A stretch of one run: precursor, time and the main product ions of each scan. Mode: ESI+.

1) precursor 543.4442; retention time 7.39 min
[91.0582, 100]
[541.4104, 89]
[137.1325, 85]
[541.3615, 85]
[485.3672, 81]
[256.2459, 79]
[116.9904, 77]
[95.0964, 72]
[230.0810, 72]
[119.9752, 68]

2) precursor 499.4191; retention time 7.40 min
[496.3476, 100]
[496.8459, 65]
[497.3510, 57]
[339.2843, 40]
[441.3598, 35]
[159.1418, 35]
[208.1009, 34]
[381.2781, 33]
[495.8257, 30]
[198.0140, 29]

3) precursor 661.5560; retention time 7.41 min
[659.4491, 100]
[183.0600, 30]
[503.3746, 29]
[505.3441, 27]
[341.2614, 26]
[232.1094, 26]
[523.3375, 26]
[462.5454, 25]
[253.1769, 24]
[627.3901, 24]

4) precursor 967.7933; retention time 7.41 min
[963.6246, 100]
[463.3284, 76]
[965.6343, 73]
[371.1554, 70]
[681.4587, 63]
[450.3262, 62]
[451.3306, 60]
[529.2784, 59]
[180.1792, 58]
[493.3575, 58]

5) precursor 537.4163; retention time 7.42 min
[535.3890, 100]
[535.3694, 73]
[281.1324, 57]
[534.4047, 42]
[322.8017, 39]
[134.9615, 37]
[119.0882, 36]
[123.0483, 36]
[151.1210, 34]
[211.0892, 34]

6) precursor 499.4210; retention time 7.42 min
[497.3561, 100]
[185.1310, 67]
[496.3424, 61]
[193.1186, 55]
[221.1270, 44]
[123.0395, 42]
[207.1353, 41]
[233.0737, 41]
[235.1335, 40]
[109.1014, 39]

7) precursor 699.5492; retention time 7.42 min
[402.2308, 100]
[401.2332, 98]
[697.4665, 68]
[696.4908, 49]
[695.4761, 47]
[679.4824, 42]
[696.4410, 33]
[654.4325, 33]
[287.1490, 32]
[403.2219, 31]

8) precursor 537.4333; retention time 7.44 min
[535.3502, 100]
[535.3938, 87]
[131.0832, 71]
[401.2695, 71]
[267.1633, 70]
[207.0608, 69]
[535.3629, 69]
[535.4710, 69]
[249.1399, 66]
[317.1742, 61]

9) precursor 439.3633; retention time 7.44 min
[285.8093, 100]
[156.9692, 98]
[203.1422, 98]
[95.0925, 96]
[105.0705, 92]
[133.0990, 90]
[259.8874, 90]
[151.1153, 88]
[186.1318, 88]
[71.0304, 85]

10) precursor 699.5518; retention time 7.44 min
[697.4796, 100]
[401.2258, 71]
[446.2464, 39]
[402.2253, 28]
[209.0916, 24]
[696.4918, 23]
[313.2809, 22]
[225.1697, 20]
[468.3712, 20]
[403.2410, 19]

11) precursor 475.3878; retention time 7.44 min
[223.1310, 100]
[121.0951, 78]
[274.2662, 52]
[109.1010, 48]
[181.8861, 45]
[105.0709, 43]
[171.1113, 42]
[473.3640, 42]
[251.1370, 41]
[182.1087, 40]

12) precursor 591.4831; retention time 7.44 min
[589.4017, 100]
[335.1857, 48]
[588.4562, 37]
[333.1646, 21]
[261.1439, 20]
[323.1531, 18]
[568.3608, 16]
[121.1017, 15]
[144.0855, 15]
[243.0631, 14]

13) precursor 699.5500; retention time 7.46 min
[697.4800, 100]
[401.2192, 80]
[696.4750, 78]
[227.1268, 76]
[403.2384, 63]
[683.4916, 60]
[313.2801, 53]
[483.3751, 52]
[695.4584, 51]
[417.2742, 49]

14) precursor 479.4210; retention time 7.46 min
[223.1308, 100]
[105.0700, 16]
[224.1340, 16]
[220.9348, 13]
[95.0472, 13]
[302.1254, 12]
[97.1042, 12]
[137.1324, 12]
[97.0631, 11]
[343.1411, 11]

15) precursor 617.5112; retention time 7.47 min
[615.4229, 100]
[317.1722, 66]
[319.1962, 58]
[203.0131, 35]
[347.2147, 34]
[449.3403, 34]
[212.1566, 32]
[361.1927, 31]
[97.9644, 30]
[437.3241, 30]

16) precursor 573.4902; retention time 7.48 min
[571.4054, 100]
[142.9414, 63]
[454.3799, 49]
[469.3455, 44]
[181.0477, 39]
[453.3565, 37]
[163.0754, 36]
[189.1224, 36]
[168.1151, 36]
[121.0995, 35]

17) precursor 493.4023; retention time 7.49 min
[453.3334, 100]
[490.3918, 20]
[454.3404, 18]
[491.3525, 14]
[175.1065, 12]
[313.2750, 11]
[431.3069, 11]
[339.3026, 10]
[213.1164, 10]
[266.1795, 10]

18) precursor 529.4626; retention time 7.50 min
[527.3934, 100]
[253.1834, 46]
[510.3747, 44]
[277.1349, 43]
[405.1374, 43]
[253.1440, 43]
[165.0995, 41]
[301.1793, 41]
[150.0881, 40]
[173.1360, 40]

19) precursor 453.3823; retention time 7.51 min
[187.1408, 100]
[259.1829, 84]
[97.0984, 76]
[131.0868, 66]
[125.0617, 64]
[107.0854, 63]
[151.1105, 62]
[451.3398, 62]
[299.2704, 58]
[341.2101, 58]

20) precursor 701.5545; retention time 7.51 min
[699.9755, 100]
[699.4738, 93]
[401.2305, 49]
[403.2408, 33]
[349.1849, 32]
[698.5355, 27]
[698.4483, 26]
[226.9610, 23]
[165.0916, 21]
[698.5264, 18]

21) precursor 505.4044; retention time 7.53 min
[223.1319, 100]
[503.3711, 85]
[105.0843, 42]
[184.8891, 40]
[187.1426, 38]
[253.2024, 36]
[171.1193, 35]
[311.7512, 35]
[442.3581, 35]
[181.0398, 34]

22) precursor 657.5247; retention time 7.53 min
[227.1274, 100]
[305.1546, 98]
[541.4072, 81]
[654.4805, 80]
[213.1138, 77]
[655.4991, 77]
[639.4406, 68]
[653.4658, 61]
[109.1053, 59]
[386.2369, 58]

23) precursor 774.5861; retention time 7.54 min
[184.0760, 100]
[771.5369, 58]
[772.5424, 55]
[772.5299, 50]
[397.3390, 37]
[367.1962, 36]
[216.8426, 27]
[445.3220, 27]
[421.2281, 26]
[464.3522, 26]

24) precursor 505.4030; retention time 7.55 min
[249.1078, 100]
[107.0852, 93]
[223.1299, 85]
[503.3739, 82]
[503.3535, 77]
[243.2119, 58]
[211.2450, 54]
[348.3469, 53]
[224.1354, 52]
[447.3443, 52]

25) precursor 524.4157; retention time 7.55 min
[483.3506, 100]
[522.3801, 80]
[522.3359, 66]
[449.4792, 55]
[499.8870, 54]
[475.1867, 52]
[270.1833, 51]
[484.3407, 51]
[151.0775, 49]
[488.3634, 48]

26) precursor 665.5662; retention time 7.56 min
[662.3597, 100]
[663.3552, 63]
[353.2278, 51]
[663.4933, 42]
[409.2574, 39]
[662.4464, 36]
[410.2611, 29]
[663.4641, 28]
[662.9479, 22]
[542.4052, 21]

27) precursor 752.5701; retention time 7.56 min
[749.4069, 100]
[750.4089, 35]
[750.4977, 16]
[749.5435, 14]
[353.2959, 8]
[747.4938, 8]
[748.5561, 7]
[354.3138, 7]
[748.5118, 6]
[505.3403, 6]

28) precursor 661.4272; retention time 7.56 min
[541.4094, 100]
[142.9387, 54]
[659.4668, 54]
[659.4420, 53]
[409.2538, 46]
[581.3970, 45]
[265.1060, 43]
[195.0651, 42]
[361.2359, 38]
[227.1253, 36]

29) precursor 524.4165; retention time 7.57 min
[522.3906, 100]
[521.3771, 92]
[483.3347, 60]
[142.9390, 53]
[163.1121, 49]
[253.1388, 41]
[209.1174, 40]
[125.0962, 39]
[487.3488, 39]
[503.4857, 36]

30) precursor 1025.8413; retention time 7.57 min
[505.3423, 100]
[1023.6678, 92]
[533.3802, 91]
[259.1665, 73]
[643.4093, 65]
[795.5192, 60]
[1021.6296, 60]
[370.2706, 53]
[562.3793, 50]
[711.4289, 49]

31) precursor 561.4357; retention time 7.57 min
[249.1098, 100]
[305.1362, 53]
[559.3998, 52]
[306.1311, 35]
[107.0840, 32]
[135.1185, 31]
[379.3405, 29]
[472.1226, 29]
[530.3890, 27]
[219.0997, 25]

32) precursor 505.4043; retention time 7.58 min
[107.0852, 100]
[251.1198, 81]
[195.0977, 74]
[466.8187, 69]
[179.0677, 68]
[152.0872, 64]
[323.6773, 63]
[396.0348, 58]
[503.5571, 58]
[437.2323, 57]

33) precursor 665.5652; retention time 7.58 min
[353.2281, 100]
[662.3525, 91]
[663.4585, 85]
[409.2484, 57]
[663.3615, 46]
[662.4250, 35]
[662.9388, 33]
[661.3572, 28]
[662.4976, 28]
[268.1294, 26]

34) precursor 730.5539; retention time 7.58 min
[728.4976, 100]
[729.0013, 77]
[665.4978, 31]
[647.4634, 11]
[727.5627, 10]
[727.4946, 10]
[453.2387, 10]
[671.4608, 10]
[661.3477, 9]
[666.5003, 9]

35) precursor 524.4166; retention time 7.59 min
[142.9372, 100]
[521.4105, 97]
[522.3990, 85]
[521.3626, 73]
[520.0398, 70]
[383.3235, 66]
[253.1357, 50]
[199.9943, 49]
[485.3593, 49]
[165.1349, 48]

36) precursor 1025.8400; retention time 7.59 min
[1023.7057, 100]
[627.4296, 41]
[151.1153, 39]
[728.5060, 38]
[143.0911, 37]
[506.3545, 36]
[121.0973, 35]
[282.6947, 35]
[699.2800, 35]
[162.1004, 35]

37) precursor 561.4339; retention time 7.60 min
[249.1068, 100]
[559.4030, 99]
[307.1906, 50]
[524.8580, 47]
[306.2072, 46]
[558.4179, 43]
[558.3845, 33]
[219.0588, 32]
[416.2754, 30]
[292.2086, 30]

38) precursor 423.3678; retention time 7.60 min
[185.1266, 100]
[133.0990, 92]
[149.1636, 92]
[203.1932, 81]
[213.1627, 78]
[123.1255, 75]
[145.1042, 73]
[144.0951, 72]
[199.1235, 72]
[301.2204, 70]

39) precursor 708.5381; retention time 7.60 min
[705.3804, 100]
[706.3859, 63]
[705.4605, 27]
[706.4565, 17]
[365.1363, 12]
[704.4961, 10]
[367.1455, 9]
[585.4430, 9]
[317.1565, 9]
[523.3467, 7]

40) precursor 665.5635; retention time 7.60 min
[663.4627, 100]
[409.2525, 77]
[662.4613, 49]
[353.2272, 40]
[123.0783, 37]
[187.1424, 27]
[407.2410, 27]
[663.3671, 25]
[477.3566, 24]
[202.9835, 21]

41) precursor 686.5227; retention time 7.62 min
[683.4821, 100]
[684.4564, 95]
[385.2352, 83]
[503.3387, 74]
[625.4287, 59]
[233.0726, 58]
[387.2529, 55]
[431.2879, 52]
[394.3604, 47]
[292.1474, 46]

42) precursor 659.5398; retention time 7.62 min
[657.4384, 100]
[361.2336, 68]
[656.4407, 58]
[313.2721, 54]
[657.4758, 54]
[659.5413, 50]
[657.3905, 50]
[389.2183, 45]
[310.2232, 44]
[362.2432, 42]

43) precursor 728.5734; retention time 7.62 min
[387.2541, 100]
[725.5225, 91]
[313.2659, 77]
[647.4698, 69]
[726.4927, 67]
[305.1377, 66]
[725.4708, 62]
[500.2855, 57]
[388.2420, 56]
[671.4487, 56]

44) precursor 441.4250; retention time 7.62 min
[149.0979, 100]
[135.1139, 93]
[109.1046, 79]
[131.0863, 70]
[123.1177, 68]
[107.0879, 67]
[191.1812, 67]
[135.0811, 54]
[106.0738, 50]
[137.1311, 49]

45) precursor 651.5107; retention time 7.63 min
[649.4316, 100]
[586.4109, 29]
[226.9486, 23]
[251.1697, 22]
[649.9073, 22]
[359.2082, 21]
[607.4037, 21]
[585.4150, 20]
[267.1567, 19]
[383.2098, 19]

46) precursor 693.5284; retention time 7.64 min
[505.3493, 100]
[437.2168, 93]
[227.1293, 58]
[691.4755, 57]
[125.0962, 53]
[691.4977, 52]
[506.3576, 48]
[171.1033, 47]
[690.4608, 41]
[438.2187, 32]

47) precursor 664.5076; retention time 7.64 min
[661.4637, 100]
[662.4719, 35]
[662.3469, 22]
[661.3633, 17]
[337.1082, 17]
[548.3721, 16]
[439.2722, 15]
[183.1072, 13]
[260.9945, 13]
[399.1077, 13]

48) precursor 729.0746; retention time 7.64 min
[727.4988, 100]
[664.9300, 49]
[725.5400, 36]
[726.4836, 35]
[725.4728, 30]
[709.4921, 26]
[669.4413, 26]
[417.2253, 25]
[663.4774, 25]
[519.3870, 24]

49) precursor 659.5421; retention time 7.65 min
[657.4621, 100]
[405.2260, 70]
[657.3801, 46]
[534.3840, 45]
[407.2465, 44]
[275.1944, 44]
[317.1671, 44]
[248.2587, 40]
[627.9477, 39]
[95.0711, 39]

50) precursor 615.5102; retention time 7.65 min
[613.4211, 100]
[361.1982, 85]
[321.2314, 77]
[333.1693, 76]
[613.4767, 72]
[347.2185, 65]
[331.1655, 64]
[237.1119, 59]
[425.3356, 58]
[152.0775, 56]

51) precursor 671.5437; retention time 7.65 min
[227.1274, 100]
[171.1015, 63]
[669.4560, 43]
[653.4539, 35]
[125.0981, 30]
[397.2208, 30]
[642.4240, 27]
[399.2201, 27]
[401.2327, 25]
[415.3000, 22]

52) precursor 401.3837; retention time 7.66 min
[105.0696, 100]
[175.1116, 90]
[383.3310, 88]
[157.1023, 66]
[213.1611, 59]
[189.1282, 54]
[197.1328, 52]
[147.1182, 51]
[173.1312, 51]
[159.1154, 50]

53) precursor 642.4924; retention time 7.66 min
[639.4577, 100]
[317.1744, 50]
[261.1504, 34]
[277.1279, 31]
[315.1487, 31]
[319.1827, 30]
[575.3857, 30]
[369.2330, 27]
[640.4894, 26]
[208.0265, 26]

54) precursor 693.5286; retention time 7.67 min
[691.4675, 100]
[690.4654, 34]
[505.3542, 30]
[211.0960, 23]
[642.9263, 23]
[353.1928, 21]
[437.2208, 18]
[401.2399, 17]
[227.1210, 16]
[438.2120, 15]

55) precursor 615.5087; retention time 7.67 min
[329.2430, 100]
[613.4167, 57]
[361.1949, 40]
[347.2171, 37]
[497.3597, 34]
[115.9582, 30]
[600.4315, 28]
[149.1395, 25]
[415.2847, 25]
[305.1565, 24]

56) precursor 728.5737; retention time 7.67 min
[725.5500, 100]
[726.4428, 59]
[725.4931, 55]
[724.4871, 54]
[726.5535, 54]
[725.8098, 51]
[417.2247, 50]
[149.0618, 46]
[405.3052, 44]
[416.2736, 42]

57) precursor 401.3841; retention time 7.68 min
[159.1153, 100]
[383.3331, 74]
[105.0683, 73]
[145.1013, 66]
[157.1008, 60]
[117.0703, 60]
[175.1112, 58]
[211.1498, 55]
[160.0880, 50]
[131.0853, 45]

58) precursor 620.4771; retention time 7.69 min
[617.4384, 100]
[618.4313, 86]
[347.2220, 42]
[291.1959, 31]
[463.3424, 28]
[361.2043, 26]
[423.3135, 25]
[206.1208, 25]
[617.5189, 25]
[241.0803, 23]

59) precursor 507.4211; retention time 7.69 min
[195.0977, 100]
[505.3537, 77]
[314.2733, 54]
[153.0577, 46]
[148.1237, 42]
[146.0905, 40]
[505.3691, 37]
[133.0648, 35]
[267.1604, 34]
[286.7249, 34]

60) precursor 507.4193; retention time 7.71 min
[505.3521, 100]
[251.1261, 45]
[505.3889, 44]
[313.2802, 38]
[196.0348, 25]
[117.0685, 23]
[137.0974, 23]
[196.1044, 23]
[170.1813, 23]
[182.0899, 21]

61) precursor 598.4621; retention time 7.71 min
[595.4272, 100]
[345.1954, 82]
[595.3105, 67]
[595.3796, 67]
[171.0020, 63]
[367.2006, 55]
[434.6664, 55]
[327.2090, 54]
[428.3513, 54]
[417.9851, 53]

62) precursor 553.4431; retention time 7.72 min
[551.3911, 100]
[211.0951, 9]
[550.3790, 9]
[267.1193, 8]
[415.2789, 5]
[341.3047, 4]
[115.0412, 3]
[212.0989, 3]
[545.9748, 2]
[550.7280, 2]

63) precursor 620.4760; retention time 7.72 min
[617.4370, 100]
[618.4389, 90]
[347.2426, 36]
[235.0968, 27]
[363.2514, 25]
[363.2137, 24]
[618.5287, 23]
[618.9070, 22]
[449.3226, 21]
[576.3763, 19]

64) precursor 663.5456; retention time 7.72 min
[661.4590, 100]
[409.2205, 49]
[660.4713, 46]
[211.0942, 37]
[407.2401, 35]
[279.0521, 28]
[598.3965, 27]
[351.2184, 26]
[503.3230, 25]
[262.1490, 24]

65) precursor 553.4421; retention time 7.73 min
[551.3905, 100]
[211.0959, 8]
[550.3741, 5]
[341.3084, 4]
[317.1713, 3]
[212.0947, 2]
[267.1265, 2]
[549.3885, 2]
[133.0967, 2]
[343.3069, 2]

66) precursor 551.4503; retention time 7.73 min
[549.3767, 100]
[267.1174, 39]
[549.4671, 39]
[211.0917, 34]
[342.3017, 33]
[481.3579, 31]
[255.1615, 30]
[147.0823, 25]
[531.4158, 25]
[237.1044, 23]

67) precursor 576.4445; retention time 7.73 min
[573.4120, 100]
[573.3837, 52]
[574.4056, 40]
[319.1949, 30]
[233.0750, 24]
[227.1295, 23]
[507.3627, 22]
[333.1679, 19]
[574.1924, 18]
[317.1725, 17]

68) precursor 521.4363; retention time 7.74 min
[519.3611, 100]
[184.8887, 46]
[265.1465, 44]
[519.4029, 44]
[107.0894, 40]
[209.1163, 40]
[211.1122, 34]
[236.1439, 33]
[298.2014, 33]
[50.9363, 32]

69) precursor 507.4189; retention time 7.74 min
[505.3680, 100]
[171.1010, 87]
[305.1747, 67]
[229.1438, 58]
[211.0949, 57]
[251.1284, 57]
[504.3819, 57]
[308.6898, 52]
[184.8860, 51]
[218.0829, 51]

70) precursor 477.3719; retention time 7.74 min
[153.0543, 100]
[125.0577, 98]
[305.1674, 49]
[61.0925, 42]
[107.0428, 39]
[147.1111, 37]
[306.1899, 37]
[378.4119, 36]
[437.1204, 36]
[461.0198, 35]

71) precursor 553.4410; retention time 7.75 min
[551.3915, 100]
[211.0928, 11]
[546.4102, 10]
[485.3680, 10]
[546.6287, 9]

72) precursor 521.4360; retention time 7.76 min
[519.3663, 100]
[209.1186, 50]
[265.1415, 36]
[247.1326, 27]
[501.3922, 25]
[184.8945, 23]
[486.3542, 20]
[115.0372, 19]
[313.2702, 19]
[223.1249, 18]

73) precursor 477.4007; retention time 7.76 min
[365.1889, 100]
[475.3407, 82]
[123.0618, 68]
[200.1439, 65]
[474.9453, 62]
[254.7651, 60]
[218.0804, 58]
[232.1007, 57]
[377.2647, 56]
[419.3209, 52]

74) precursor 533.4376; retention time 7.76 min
[531.3604, 100]
[277.1450, 72]
[339.2771, 66]
[199.0960, 45]
[213.1023, 43]
[429.3195, 43]
[249.1194, 39]
[445.3144, 39]
[221.1097, 38]
[201.0790, 37]

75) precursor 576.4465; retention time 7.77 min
[317.1743, 100]
[573.4056, 77]
[574.3979, 42]
[319.1849, 28]
[537.3560, 25]
[507.3669, 23]
[319.1562, 23]
[573.5016, 23]
[321.1638, 22]
[141.0964, 20]

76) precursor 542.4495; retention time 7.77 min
[317.1732, 100]
[540.3398, 64]
[311.2242, 38]
[475.3534, 38]
[504.3565, 38]
[429.2890, 38]
[371.2344, 36]
[540.4134, 36]
[539.3750, 36]
[477.3480, 35]

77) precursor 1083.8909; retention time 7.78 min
[1081.7771, 100]
[1081.7504, 73]
[590.4026, 63]
[455.2409, 60]
[401.2768, 59]
[575.4089, 59]
[531.3574, 58]
[347.1872, 55]
[591.4290, 55]
[1079.7212, 55]

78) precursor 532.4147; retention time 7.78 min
[195.0994, 100]
[463.3474, 76]
[277.1412, 67]
[196.0995, 62]
[433.3366, 54]
[529.3345, 53]
[530.4324, 47]
[291.1586, 45]
[530.3660, 44]
[429.2866, 42]

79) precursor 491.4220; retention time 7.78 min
[235.1317, 100]
[489.3572, 24]
[236.1298, 15]
[151.1221, 14]
[128.0663, 12]
[488.3579, 10]
[446.3550, 8]
[114.0689, 8]
[109.1058, 7]
[120.0778, 7]

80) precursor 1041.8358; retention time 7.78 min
[1039.7139, 100]
[1039.6583, 88]
[226.9504, 60]
[577.4186, 54]
[700.4971, 54]
[573.4113, 52]
[701.4764, 52]
[547.3264, 52]
[573.3732, 51]
[430.9214, 49]

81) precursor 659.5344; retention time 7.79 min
[657.4689, 100]
[657.4332, 96]
[656.4783, 57]
[361.2408, 51]
[407.2441, 50]
[317.1744, 48]
[599.4435, 48]
[401.2314, 47]
[405.2161, 44]
[335.2247, 41]

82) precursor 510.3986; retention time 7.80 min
[467.3873, 100]
[507.4019, 49]
[468.3874, 45]
[123.1243, 24]
[507.4373, 24]
[441.3667, 23]
[149.1513, 19]
[443.3891, 19]
[439.2325, 18]
[301.2445, 18]

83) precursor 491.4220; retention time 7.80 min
[233.1329, 100]
[235.1479, 35]
[489.3908, 17]
[234.1344, 14]
[488.8841, 9]
[175.1283, 6]
[236.1538, 6]
[145.1140, 6]
[156.8299, 6]
[113.0626, 5]

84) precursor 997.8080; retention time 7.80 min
[533.4244, 100]
[995.7568, 92]
[226.9724, 84]
[534.4294, 80]
[490.3934, 64]
[573.4550, 60]
[531.4338, 56]
[504.3298, 54]
[995.6668, 54]
[322.2845, 52]

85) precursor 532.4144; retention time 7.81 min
[277.1638, 100]
[495.3440, 76]
[530.4368, 65]
[529.4175, 63]
[279.1875, 60]
[277.2041, 56]
[244.0913, 55]
[218.1444, 51]
[214.1012, 49]
[530.3876, 47]

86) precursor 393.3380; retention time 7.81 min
[149.0347, 100]
[121.0395, 25]
[150.0391, 11]
[391.2802, 8]
[391.2295, 8]
[329.0600, 8]
[118.0452, 7]
[105.0804, 7]
[217.0883, 7]
[51.9044, 6]

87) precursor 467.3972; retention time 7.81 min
[465.3871, 100]
[465.4130, 55]
[119.0929, 47]
[413.4128, 45]
[301.2514, 40]
[91.0617, 38]
[383.2854, 35]
[209.1343, 34]
[330.1503, 32]
[448.4366, 31]

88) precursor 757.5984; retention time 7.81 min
[365.1646, 100]
[366.1667, 36]
[755.5782, 16]
[755.5855, 12]
[754.6000, 11]
[289.1588, 9]
[503.3408, 8]
[226.9746, 7]
[431.3123, 7]
[645.5024, 6]

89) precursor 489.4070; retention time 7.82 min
[233.1335, 100]
[234.1343, 14]
[235.1455, 6]
[236.1436, 3]
[487.3655, 2]
[235.7501, 2]
[419.3692, 2]
[234.1827, 2]
[135.0876, 2]
[199.1870, 2]

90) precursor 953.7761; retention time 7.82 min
[233.1327, 100]
[489.3919, 95]
[490.3956, 29]
[234.1364, 15]
[491.3995, 14]
[483.4109, 8]
[484.3744, 7]
[950.7113, 7]
[489.4989, 5]
[483.3988, 5]

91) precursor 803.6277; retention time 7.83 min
[413.2994, 100]
[803.6264, 46]
[801.6340, 26]
[414.3012, 23]
[801.5976, 22]
[301.1624, 21]
[233.1387, 20]
[489.4050, 18]
[490.3882, 15]
[349.2315, 15]

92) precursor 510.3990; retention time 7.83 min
[507.4307, 100]
[467.3876, 83]
[443.3372, 67]
[468.4066, 56]
[507.4017, 45]
[429.3383, 42]
[449.3799, 37]
[331.2167, 36]
[91.0084, 35]
[153.0991, 35]

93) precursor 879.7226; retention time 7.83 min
[489.3897, 100]
[233.1355, 95]
[877.6503, 52]
[877.6983, 50]
[490.4019, 43]
[491.3927, 36]
[411.3708, 30]
[349.2134, 27]
[226.9747, 26]
[875.6903, 24]

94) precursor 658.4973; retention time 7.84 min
[486.3311, 100]
[426.2877, 94]
[655.5166, 93]
[403.2816, 79]
[267.1766, 76]
[412.3980, 76]
[246.1626, 73]
[229.1533, 72]
[274.1587, 71]
[228.1532, 69]

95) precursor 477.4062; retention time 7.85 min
[475.3391, 100]
[157.9349, 89]
[474.3549, 89]
[116.1037, 82]
[414.3546, 79]
[475.3950, 76]
[241.1695, 69]
[304.0224, 69]
[341.1180, 69]
[109.1010, 68]

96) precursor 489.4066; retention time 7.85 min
[233.1158, 100]
[234.1196, 19]
[235.1312, 6]
[487.3530, 4]
[487.3051, 4]
[119.0903, 4]
[379.9839, 4]
[97.0611, 3]
[133.0981, 3]
[445.9912, 3]

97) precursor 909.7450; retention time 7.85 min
[191.1043, 100]
[907.6522, 99]
[233.1153, 84]
[905.6276, 83]
[906.6476, 67]
[489.3497, 66]
[906.5850, 65]
[447.3484, 59]
[515.3685, 58]
[905.6695, 50]

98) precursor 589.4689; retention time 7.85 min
[333.1663, 100]
[587.3887, 32]
[334.1713, 23]
[335.1837, 15]
[315.1624, 14]
[235.1426, 10]
[553.8809, 9]
[119.0903, 8]
[554.8641, 8]
[381.7613, 8]

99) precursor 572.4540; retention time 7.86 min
[317.1735, 100]
[460.2708, 96]
[248.1275, 85]
[202.1239, 77]
[512.3645, 70]
[266.1413, 65]
[119.0846, 51]
[220.1330, 51]
[511.4056, 50]
[288.1315, 49]

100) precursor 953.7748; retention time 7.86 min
[489.3520, 100]
[233.1149, 87]
[491.3684, 61]
[490.3544, 35]
[477.3462, 16]
[234.1150, 15]
[949.6295, 13]
[497.3521, 11]
[951.5673, 10]
[492.3755, 9]

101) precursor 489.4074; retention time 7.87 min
[233.1157, 100]
[234.1169, 20]
[235.1302, 15]
[249.1527, 5]
[231.0896, 5]
[165.1708, 5]
[403.2104, 5]
[487.3432, 4]
[109.9085, 4]
[420.2369, 4]

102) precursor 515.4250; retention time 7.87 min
[233.1153, 100]
[261.1451, 27]
[234.1193, 22]
[513.3899, 17]
[262.1483, 11]
[461.3376, 7]
[54.9877, 7]
[154.9925, 7]
[313.2838, 7]
[97.0651, 6]

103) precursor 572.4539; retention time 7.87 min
[512.3722, 100]
[317.1753, 89]
[513.4091, 63]
[288.1209, 58]
[400.2463, 57]
[171.1141, 54]
[248.1320, 53]
[220.1317, 47]
[266.1387, 46]
[460.2659, 45]

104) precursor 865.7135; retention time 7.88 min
[863.5968, 100]
[555.3564, 44]
[95.0964, 43]
[226.9608, 43]
[614.4214, 41]
[862.6274, 41]
[553.3409, 41]
[477.3477, 40]
[521.3835, 40]
[582.8209, 36]

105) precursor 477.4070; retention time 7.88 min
[475.3702, 100]
[214.1783, 63]
[372.8239, 53]
[165.9973, 52]
[244.0036, 52]
[74.9426, 48]
[332.2665, 48]
[231.0926, 47]
[287.3581, 45]
[398.3497, 44]

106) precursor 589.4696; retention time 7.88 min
[333.1642, 100]
[331.1488, 34]
[587.3944, 30]
[334.1697, 28]
[335.1870, 22]
[307.1905, 20]
[263.1258, 19]
[243.1323, 18]
[235.1306, 14]
[309.2108, 13]

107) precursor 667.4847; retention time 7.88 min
[599.4266, 100]
[665.4915, 46]
[600.4294, 32]
[621.4185, 28]
[664.4781, 13]
[415.2054, 13]
[601.4376, 12]
[663.4708, 10]
[563.4224, 9]
[600.5210, 9]

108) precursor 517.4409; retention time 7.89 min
[261.1461, 100]
[233.1146, 26]
[262.1487, 10]
[515.3707, 9]
[515.4071, 6]
[263.1518, 5]
[258.7766, 5]
[264.1398, 4]
[339.9809, 4]
[235.1297, 4]

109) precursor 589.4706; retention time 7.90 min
[333.1681, 100]
[334.1686, 37]
[587.3942, 28]
[331.1519, 25]
[335.1804, 22]
[545.4030, 21]
[587.4319, 18]
[261.1455, 18]
[332.1580, 16]
[315.1492, 16]

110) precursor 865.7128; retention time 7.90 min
[863.6349, 100]
[863.5874, 57]
[451.2144, 51]
[607.4491, 44]
[863.5349, 44]
[861.5705, 43]
[233.1165, 42]
[613.4031, 42]
[491.3748, 41]
[449.3030, 41]

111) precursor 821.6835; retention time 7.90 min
[819.5719, 100]
[818.5776, 70]
[483.3816, 56]
[562.3470, 43]
[820.0635, 39]
[124.1228, 35]
[819.4954, 35]
[321.2004, 33]
[365.1389, 33]
[680.4683, 32]

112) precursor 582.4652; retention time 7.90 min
[579.4243, 100]
[580.4277, 95]
[580.8020, 63]
[515.3939, 63]
[517.3852, 63]
[261.1466, 52]
[233.1120, 48]
[506.2659, 48]
[244.0318, 45]
[461.3449, 45]

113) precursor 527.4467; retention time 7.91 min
[469.3965, 100]
[525.3908, 86]
[470.3888, 69]
[220.1643, 68]
[321.1500, 60]
[217.1098, 58]
[247.1387, 53]
[473.2865, 53]
[483.3238, 52]
[126.8919, 51]

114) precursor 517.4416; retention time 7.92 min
[261.1468, 100]
[262.1507, 14]
[233.1151, 13]
[515.3614, 3]
[109.0624, 3]
[163.1136, 3]
[95.0501, 3]
[235.1236, 2]
[145.1045, 2]
[263.1490, 2]

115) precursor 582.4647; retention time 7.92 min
[580.4090, 100]
[445.3101, 92]
[517.3853, 91]
[579.4241, 88]
[515.3722, 70]
[226.9508, 49]
[409.2913, 45]
[173.1668, 45]
[255.2352, 45]
[518.3814, 42]

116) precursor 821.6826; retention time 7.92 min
[819.5491, 100]
[818.5541, 97]
[347.1428, 76]
[786.5492, 73]
[817.5515, 70]
[819.5792, 68]
[480.3577, 61]
[443.3176, 59]
[421.2265, 56]
[365.1360, 55]

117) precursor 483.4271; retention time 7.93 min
[481.3712, 100]
[480.3748, 79]
[151.0779, 62]
[415.2670, 56]
[340.1904, 51]
[174.0218, 46]
[445.2662, 46]
[304.2174, 45]
[411.2892, 45]
[262.0951, 42]

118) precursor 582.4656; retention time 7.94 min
[579.4211, 100]

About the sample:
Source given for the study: LapTop
MS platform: maXis
Study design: 47 runs from 96-well plate positions, measured on a maXis instrument.
Project: LapTop v2
